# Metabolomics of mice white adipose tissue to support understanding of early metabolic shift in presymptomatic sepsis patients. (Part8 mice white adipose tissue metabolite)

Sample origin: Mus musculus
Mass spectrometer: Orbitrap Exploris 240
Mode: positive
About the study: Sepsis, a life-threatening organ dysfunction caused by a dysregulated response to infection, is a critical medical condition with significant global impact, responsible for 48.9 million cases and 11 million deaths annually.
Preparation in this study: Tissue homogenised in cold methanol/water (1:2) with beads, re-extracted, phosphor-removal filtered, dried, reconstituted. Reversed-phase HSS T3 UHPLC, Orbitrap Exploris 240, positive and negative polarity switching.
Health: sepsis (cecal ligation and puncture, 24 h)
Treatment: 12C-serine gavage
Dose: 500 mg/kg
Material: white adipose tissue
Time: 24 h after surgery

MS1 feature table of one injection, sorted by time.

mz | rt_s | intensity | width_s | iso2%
557.348 | 605 | 8.4e4 | 43 | -
631.393 | 605 | 8.2e4 | 24 | -
511.327 | 605 | 6.6e4 | 9 | -
135.102 | 605 | 5.8e4 | 4 | -
200.165 | 606 | 6.3e4 | 11 | -
549.416 | 606 | 2.0e5 | 21 | -
591.496 | 607 | 8.1e4 | 11 | -
190.988 | 607 | 8.0e4 | 20 | -
469.296 | 607 | 7.2e4 | 7 | -
336.311 | 607 | 6.7e4 | 8 | -
337.932 | 607 | 5.3e4 | 9 | -
481.817 | 608 | 7.6e4 | 25 | -
127.075 | 608 | 7.2e4 | 30 | -
315.134 | 608 | 6.9e4 | 18 | -
360.362 | 608 | 2.0e5 | 5 | -
285.298 | 608 | 8.0e4 | 51 | -
135.117 | 608 | 7.3e4 | 32 | -
420.319 | 608 | 7.3e4 | 22 | -
469.361 | 608 | 6.5e4 | 6 | -
521.772 | 608 | 6.1e4 | 7 | -
225.185 | 609 | 7.9e4 | 30 | -
154.123 | 609 | 5.9e4 | 5 | -
503.799 | 609 | 5.7e4 | 4 | -
250.214 | 610 | 1.8e5 | 3 | -
549.507 | 610 | 6.8e4 | 10 | -
480.335 | 610 | 8.4e4 | 3 | -
548.452 | 610 | 7.6e4 | 16 | -
239.200 | 610 | 6.7e4 | 12 | -
361.222 | 610 | 6.4e4 | 10 | -
139.075 | 610 | 6.3e4 | 11 | -
253.946 | 610 | 6.3e4 | 5 | -
152.969 | 610 | 5.9e4 | 5 | -
89.085 | 611 | 7.8e4 | 16 | -
455.288 | 611 | 7.1e4 | 5 | -
479.371 | 611 | 6.5e4 | 9 | -
313.178 | 611 | 6.5e4 | 27 | -
119.086 | 611 | 5.9e4 | 9 | -
609.881 | 612 | 5.8e4 | 9 | -
156.102 | 612 | 5.7e4 | 7 | -
313.274 | 612 | 4.9e5 | 12 | -
